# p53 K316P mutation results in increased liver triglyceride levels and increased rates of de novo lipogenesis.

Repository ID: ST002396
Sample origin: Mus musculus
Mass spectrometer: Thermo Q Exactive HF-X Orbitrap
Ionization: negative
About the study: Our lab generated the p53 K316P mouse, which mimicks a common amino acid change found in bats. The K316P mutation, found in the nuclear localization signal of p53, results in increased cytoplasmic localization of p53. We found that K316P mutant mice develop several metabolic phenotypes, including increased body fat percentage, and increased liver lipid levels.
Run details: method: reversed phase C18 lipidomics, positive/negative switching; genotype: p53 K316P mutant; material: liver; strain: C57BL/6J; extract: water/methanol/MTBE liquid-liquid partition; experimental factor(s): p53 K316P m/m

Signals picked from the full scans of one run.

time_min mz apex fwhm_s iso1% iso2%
11.12 1582.1792 4.9e6 6 112 63
11.12 1606.1807 2.1e6 5 75 -
11.12 862.5591 2.1e6 7 - -
11.12 702.5445 1.9e6 10 40 -
11.14 832.6094 2.5e8 7 49 14
11.14 772.5879 8.3e7 7 49 13
11.14 806.5937 5.3e7 6 46 15
11.14 746.5722 2.0e7 6 43 12
11.14 1620.2163 1.6e7 7 96 49
11.14 822.6065 1.2e7 6 50 20
11.14 1594.2009 8.1e6 5 88 39
11.14 1670.2348 4.3e6 6 116 64
11.14 1556.1632 2.2e6 8 91 57
11.14 764.5619 1.9e6 8 36 -
11.14 833.0358 1.3e6 8 44 -
11.16 726.5458 8.0e6 7 42 -
11.16 1617.2542 4.3e6 10 89 56
11.16 900.5956 4.2e6 8 56 15
11.16 1185.7370 4.0e6 11 65 31
11.16 1646.2308 2.1e6 9 95 54
11.16 1688.2056 1.6e6 5 96 58
11.20 1643.2726 2.6e6 9 115 53
11.20 923.6487 2.3e6 7 47 21
11.20 1591.2400 1.4e6 8 79 47
11.23 855.6615 4.5e7 7 55 16
11.23 795.6402 2.7e7 7 51 15
11.23 1669.2864 2.0e6 7 85 -
11.25 858.6246 7.1e7 8 54 15
11.25 803.6301 4.5e7 7 48 14
11.25 829.6459 3.8e7 12 49 15
11.25 743.6087 3.5e7 7 44 12
11.25 769.6242 2.7e7 12 46 13
11.25 798.6036 2.5e7 8 46 15
11.25 1468.8912 7.4e6 7 77 41
11.25 728.5615 5.0e6 7 48 11
11.25 776.5617 4.9e6 7 56 -
11.25 926.6117 2.2e6 8 41 -
11.25 1673.2518 2.0e6 7 55 -
11.25 871.6175 1.8e6 8 42 -
11.25 1614.2928 1.8e6 7 112 57
11.25 610.5423 1.3e6 5 - -
11.25 1588.2807 1.2e6 5 108 -
11.27 820.5856 4.8e6 17 54 -
11.27 897.6337 1.6e6 12 53 -
11.29 1608.1945 2.1e6 5 96 75
11.29 1579.2193 2.1e6 5 90 50
11.31 794.5720 8.5e7 7 50 15
11.31 862.5599 5.2e6 7 46 14
11.31 718.5405 4.8e6 7 43 11
11.31 752.5611 3.8e6 8 51 -
11.31 1540.1315 1.6e6 4 94 44
11.31 1590.1470 1.4e6 5 - -
11.34 744.5563 4.3e7 7 47 13
11.34 812.5437 3.1e6 8 42 -
11.34 780.6370 2.3e6 8 49 -
11.34 826.6434 2.1e6 9 62 18
11.34 764.5616 1.4e6 7 59 -
11.34 816.6152 1.3e6 8 - -
11.36 828.5915 1.4e6 5 50 -
11.38 852.6584 1.8e6 7 56 -
11.38 806.6521 1.6e6 9 50 12
11.40 884.6402 6.5e6 7 54 20
11.40 800.6278 4.8e6 5 46 -
11.40 754.6213 4.8e6 5 51 14
11.40 790.5983 2.5e6 5 49 45
11.40 824.6190 2.3e6 7 52 -
11.42 802.5776 1.0e7 5 53 -
11.42 815.6663 1.8e6 7 49 -
11.42 910.6562 1.2e6 8 - -
11.45 778.5772 3.1e7 7 51 -
11.45 770.5721 2.3e7 9 46 -
11.45 609.5585 1.3e7 7 43 10
11.45 875.6874 2.9e6 7 50 16
11.45 846.6247 2.9e6 8 51 16
11.45 846.5652 2.2e6 7 61 -
11.45 563.5529 2.1e6 7 37 -
11.45 599.5297 1.8e6 7 57 35
11.47 843.6616 2.3e7 7 53 16
11.47 783.6400 1.3e7 7 52 15
11.47 911.6508 1.8e6 11 59 14
11.49 849.6715 3.1e6 7 53 -
11.49 789.6512 2.3e6 5 48 -
11.49 805.6454 1.5e6 7 - -
11.54 817.6459 3.2e7 7 48 13
11.54 1482.9068 2.5e7 7 77 37
11.54 757.6241 2.1e7 7 47 14
11.54 780.5897 5.8e6 20 51 14
11.54 804.5940 4.1e6 10 47 -
11.54 792.6147 3.3e6 7 41 11
11.54 868.6459 1.5e6 7 49 21
11.54 732.5925 1.2e6 7 44 -
11.56 1279.8270 3.4e6 7 71 35
11.56 1147.7854 1.7e6 7 85 30
11.58 1263.8330 3.6e6 5 73 27
11.58 1187.7522 1.4e6 15 66 25
11.60 822.6043 3.1e6 7 53 -
11.60 826.6801 1.6e6 5 60 -
11.63 778.5779 2.2e7 5 49 -
11.63 846.5652 2.4e6 5 48 -
11.65 265.1483 4.4e6 10 17 5
11.65 293.1798 1.7e6 10 16 -
11.65 846.6700 1.6e6 7 - -
11.65 836.6371 1.5e6 10 64 50
11.65 801.6680 1.4e6 7 - -
11.67 728.5621 6.0e6 7 47 -
11.70 768.6379 2.4e6 5 40 -
11.70 814.6433 2.1e6 5 - -
11.72 860.6407 1.1e7 7 59 17
11.72 800.6192 4.0e6 8 49 -
11.72 910.6556 3.0e6 5 51 -
11.72 781.5957 2.8e6 7 33 -
11.72 730.5754 2.2e6 8 40 -
11.74 834.6252 6.5e6 5 43 -
11.74 774.6042 1.8e6 8 60 -
11.76 857.6771 3.2e8 7 53 16
11.76 797.6558 1.9e8 7 52 14
11.76 1670.3546 3.1e7 5 100 59
11.76 925.6647 1.1e7 7 58 17
11.76 1738.3404 4.0e6 5 121 62
11.76 847.6483 3.3e6 5 - -
11.76 874.6681 2.7e6 7 46 -
11.76 754.5767 1.7e6 5 55 -
11.76 849.6510 1.7e6 12 - -
11.76 1661.3315 1.3e6 5 - -
11.79 863.6887 2.0e6 5 62 -
11.79 803.6668 1.3e6 4 - -
11.81 1712.3239 2.1e6 8 128 76
11.83 1644.3385 2.2e7 6 94 54
11.83 756.5924 3.4e6 6 45 31
11.83 218.7185 2.2e6 9 - -
11.85 831.6613 4.2e8 6 51 15
11.85 771.6395 2.7e8 6 48 13
11.85 1618.3215 4.5e7 5 103 60
11.85 690.6051 1.9e7 6 50 13
11.85 899.6480 1.1e7 9 49 20
11.85 644.5997 1.0e7 6 55 14
11.85 821.6320 4.3e6 8 34 27
11.85 1686.3110 4.0e6 6 109 66
11.85 886.6566 2.3e6 8 60 -
11.87 772.5879 1.2e7 6 56 15
11.87 638.5737 1.0e7 5 43 -
11.87 592.5682 6.8e6 6 41 -
11.87 798.6042 2.4e6 13 56 -
11.87 848.6536 2.3e6 15 - -
11.87 1559.2431 1.7e6 6 105 -
11.89 664.5896 1.5e7 10 46 12
11.89 618.5838 1.1e7 10 42 -
11.89 822.5995 2.5e6 5 - -
11.92 854.6741 2.2e7 5 50 17
11.92 808.6687 2.0e7 5 55 15
11.92 654.5609 1.6e6 9 - -
11.92 746.5713 1.6e6 5 37 -
11.92 1641.3368 1.3e6 7 - -
11.94 844.6448 3.9e6 5 85 51
11.94 922.6610 1.5e6 5 49 -
11.98 782.6533 5.3e7 5 50 15
11.98 828.6591 5.1e7 5 51 16
11.98 818.6303 1.2e7 5 49 42
11.98 896.6459 5.8e6 5 60 17
11.98 620.5998 2.5e6 4 47 -
12.01 800.6734 2.1e6 7 - -
12.03 664.6260 1.4e6 11 46 -
12.05 877.7030 4.8e6 7 56 18
12.05 834.6798 3.6e6 7 28 -
12.05 817.6821 3.1e6 7 53 -
12.05 871.6932 2.3e6 7 58 -
12.05 774.6586 2.3e6 7 - -
12.05 811.6719 1.4e6 8 48 -
12.07 637.5899 4.0e6 7 - -
12.09 678.6053 5.4e6 8 48 -
12.09 632.5997 3.3e6 8 51 13
12.09 726.5602 2.7e6 8 51 16
12.12 845.6770 1.2e8 5 53 14
12.12 785.6555 7.9e7 5 50 13
12.12 913.6643 8.2e6 8 50 15
12.12 1646.3542 7.6e6 5 96 59
12.12 835.6478 2.6e6 7 50 28
12.12 1714.3420 2.5e6 5 107 64
12.12 862.6669 1.9e6 8 60 -
12.12 638.6127 1.6e6 7 36 -
12.12 981.6522 1.3e6 9 64 23
12.14 606.5840 3.6e6 7 45 -
12.16 652.5898 4.9e6 7 48 12
12.21 828.6960 1.7e6 5 51 -
12.23 888.6716 1.3e6 7 53 16
12.25 796.6692 9.9e6 7 53 16
12.25 842.6748 9.9e6 7 56 18
12.25 832.6445 4.0e6 5 50 42
12.25 938.6876 1.5e6 5 62 23
12.27 758.6077 1.5e6 7 44 -
12.32 885.7094 1.3e6 5 48 21
12.34 682.5926 4.3e6 7 - -
12.34 678.9792 2.1e6 187 29 -
12.34 684.5923 1.8e6 11 37 -
12.34 914.6876 1.7e6 7 - -
12.37 859.6929 3.1e8 7 54 17
12.37 799.6715 1.8e8 7 51 14
12.37 692.6212 9.6e7 5 48 12
12.37 646.6157 5.6e7 5 47 11
12.37 1674.3859 2.8e7 7 115 62
